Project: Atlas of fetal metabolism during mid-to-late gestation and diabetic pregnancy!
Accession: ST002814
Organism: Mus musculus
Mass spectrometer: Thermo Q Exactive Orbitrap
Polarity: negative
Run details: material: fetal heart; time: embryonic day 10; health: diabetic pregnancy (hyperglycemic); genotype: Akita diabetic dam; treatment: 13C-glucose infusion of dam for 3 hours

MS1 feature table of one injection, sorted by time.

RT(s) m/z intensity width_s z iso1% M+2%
87 697.292 3.0e7 17 1 36 10
87 653.302 4.5e6 23 1 37 10
87 971.574 1.5e6 11 1 59 -
87 77.478 1.4e6 17 - - -
87 470.257 1.2e6 28 - - -
87 885.549 1.2e6 20 1 54 -
87 332.175 9.7e5 17 - - -
87 883.535 9.2e5 14 1 53 -
87 681.296 9.1e5 17 - - -
87 678.297 7.6e5 17 - - -
87 485.137 6.4e5 11 - - -
87 325.167 6.1e5 9 - - -
87 792.540 6.0e5 33 - - -
87 326.148 5.4e5 28 - - -
87 564.345 5.2e5 17 - - -
87 77.590 4.8e5 20 - - -
89 485.283 3.4e8 22 1 32 6
89 325.184 4.9e7 22 1 18 4
89 339.200 2.8e7 25 1 23 4
89 483.276 1.7e6 22 1 35 -
89 283.316 1.5e6 22 1 21 -
89 303.200 1.4e6 19 - - -
89 335.187 1.4e6 25 - - -
89 337.312 1.4e6 22 1 25 -
89 842.555 1.3e6 22 1 38 -
89 255.293 1.1e6 28 - - -
89 279.163 1.0e6 22 - - -
89 844.570 9.9e5 22 1 34 26
89 313.079 9.4e5 20 - - -
89 121.321 8.1e5 22 - - -
89 409.312 8.0e5 22 1 41 -
89 417.211 6.9e5 28 - - -
89 469.250 6.8e5 25 - - -
89 255.266 6.6e5 14 - - -
89 283.200 6.1e5 19 - - -
89 283.217 6.1e5 19 - - -
89 868.571 6.1e5 25 - - -
89 336.328 5.7e5 30 - - -
89 840.540 4.8e5 19 - - -
89 397.226 4.6e5 28 - - -
89 816.540 4.4e5 28 - - -
89 333.137 3.8e5 20 - - -
89 510.285 3.8e5 30 - - -
92 283.265 2.6e8 25 1 19 2
92 547.283 7.1e7 25 1 32 6
92 311.169 5.1e7 22 1 19 4
92 281.249 2.5e7 22 1 19 6
92 297.153 1.9e7 22 1 18 5
92 265.148 1.8e7 22 1 15 6
92 269.249 7.3e6 25 1 17 -
92 255.186 5.3e6 16 1 20 -
92 255.276 4.5e6 22 1 16 -
92 255.124 4.4e6 22 1 22 -
92 293.180 2.9e6 22 1 23 -
92 279.233 2.8e6 22 - - -
92 255.345 2.2e6 16 - - -
92 309.175 2.1e6 17 - - -
92 485.159 1.5e6 22 1 30 -
92 275.169 1.5e6 16 - - -
92 484.996 1.2e6 17 - - -
92 400.307 1.1e6 25 - - -
92 308.296 1.0e6 19 - - -
92 280.237 1.0e6 22 - - -
92 280.140 9.9e5 22 - - -
92 613.542 9.0e5 19 - - -
92 818.556 8.6e5 36 1 69 -
92 309.154 6.9e5 25 - - -
92 381.232 6.8e5 22 - - -
92 866.556 5.8e5 25 - - -
92 70.816 5.7e5 25 - - -
92 539.505 5.3e5 16 - - -
92 309.280 5.1e5 22 - - -
92 339.290 4.8e5 28 - - -
92 183.010 4.6e5 28 - - -
92 349.206 4.2e5 28 - - -
95 255.233 8.7e8 22 1 17 1
95 227.202 5.5e8 16 1 15 1
95 447.135 2.1e7 19 1 21 -
95 297.244 1.3e7 19 1 21 4
95 269.213 1.0e7 16 1 16 -
95 241.217 7.6e6 22 1 15 -
95 253.218 6.3e6 19 1 18 90
95 449.151 5.0e6 22 1 24 -
95 329.270 4.7e6 25 1 21 -
95 299.259 4.0e6 22 1 24 -
95 298.239 3.0e6 22 1 17 -
95 357.301 2.9e6 28 1 20 -
95 356.281 2.2e6 25 1 29 -
95 311.223 2.0e6 16 - - -
95 585.510 1.8e6 13 1 38 -
95 283.211 1.7e6 16 - - -
95 267.233 1.6e6 19 - - -
95 280.212 1.6e6 14 - - -
95 282.281 1.5e6 25 - - -
95 324.254 1.4e6 25 1 31 -
95 239.201 1.4e6 16 - - -
95 371.280 1.4e6 22 - - -
95 295.228 1.4e6 19 - - -
95 384.312 1.3e6 25 - - -
95 483.442 1.2e6 13 - - -
95 303.233 1.2e6 22 - - -
95 557.478 1.2e6 13 - - -
95 373.296 1.2e6 25 - - -
95 225.186 1.1e6 19 - - -
95 326.270 1.1e6 28 - - -
95 321.211 1.1e6 22 - - -
95 353.201 1.0e6 22 - - -
95 283.390 1.0e6 22 - - -
95 431.338 9.6e5 16 - - -
95 508.474 9.5e5 11 - - -
95 401.291 9.1e5 25 - - -
95 511.473 9.0e5 16 1 50 -
95 337.206 8.4e5 25 - - -
95 374.201 8.0e5 16 - - -
95 323.169 7.5e5 22 - - -
95 403.307 7.4e5 22 - - -
95 327.233 7.2e5 17 - - -
95 301.239 5.9e5 14 - - -
95 471.261 5.4e5 22 - - -
95 280.285 5.3e5 19 - - -
95 353.306 5.3e5 19 - - -
95 280.200 4.9e5 22 - - -
95 486.174 4.8e5 17 - - -
95 421.227 4.4e5 31 - - -
95 249.150 4.2e5 14 - - -
95 327.164 4.1e5 16 - - -
95 283.297 4.0e5 28 - - -
95 790.525 3.9e5 19 - - -
98 280.265 2.2e8 27 1 20 2
98 278.249 1.1e8 25 1 20 1
98 294.244 2.5e7 22 1 18 -
98 248.080 1.4e7 19 2 32 -
98 199.170 1.3e7 16 1 14 -
98 292.229 7.8e6 25 1 18 -
98 254.249 7.5e6 25 1 12 -
98 265.108 6.1e6 22 1 14 -
98 385.179 6.1e6 22 1 23 9
98 205.159 5.1e6 25 1 15 -
98 271.228 3.4e6 19 1 17 -
98 241.072 3.4e6 19 2 31 -
98 213.186 2.6e6 19 - - -
98 355.168 2.6e6 22 1 14 -
98 308.223 2.0e6 25 - - -
98 255.263 1.8e6 22 - - -
98 340.250 1.6e6 22 - - -
98 241.181 1.6e6 16 - - -
98 239.060 1.5e6 28 - - -
98 372.275 1.5e6 25 - - -
98 227.247 1.4e6 14 - - -
98 249.078 1.3e6 14 - - -
98 283.192 1.2e6 19 - - -
98 145.050 1.2e6 22 - - -
98 227.217 1.2e6 16 - - -
98 283.229 1.2e6 13 - - -
98 270.208 1.2e6 19 - - -
98 197.154 1.1e6 16 - - -
98 227.227 1.1e6 14 - - -
98 412.190 9.6e5 25 - - -
98 339.229 9.1e5 22 - - -
98 322.239 7.1e5 19 - - -
98 335.153 6.6e5 28 - - -
98 168.989 6.2e5 16 - - -
98 267.197 5.9e5 14 - - -
98 296.277 5.9e5 16 - - -
98 239.129 5.8e5 19 - - -
98 485.424 5.6e5 19 - - -
98 70.066 5.5e5 25 - - -
98 357.240 5.0e5 14 - - -
98 315.218 4.6e5 16 - - -
98 337.184 4.5e5 28 - - -
98 251.201 4.3e5 22 - - -
98 353.216 4.3e5 31 - - -
98 782.550 4.2e5 30 - - -
98 211.170 3.9e5 14 - - -
98 869.574 3.9e5 28 - - -
100 296.260 7.5e7 22 1 20 2
100 171.138 2.0e7 14 1 10 -
100 276.234 6.3e6 22 1 19 10
100 385.166 5.4e6 22 1 25 -
100 310.239 5.2e6 25 1 21 -
100 314.270 5.1e6 22 1 20 -
100 401.161 4.6e6 19 1 24 -
100 185.154 3.0e6 16 - - -
100 227.238 2.9e6 25 1 13 -
100 342.265 2.7e6 27 1 24 -
100 255.193 2.1e6 19 - - -
100 269.140 1.8e6 19 - - -
100 227.167 1.6e6 13 - - -
100 211.134 1.4e6 16 - - -
100 280.315 1.4e6 16 - - -
100 412.177 1.1e6 19 - - -
100 255.198 1.1e6 25 - - -
100 313.238 1.0e6 22 - - -
100 226.218 9.1e5 22 - - -
100 227.220 8.9e5 14 - - -
100 243.197 8.5e5 11 - - -
100 373.260 8.1e5 27 - - -
100 401.327 8.0e5 28 - - -
100 234.065 7.7e5 16 - - -
100 280.218 7.5e5 22 - - -
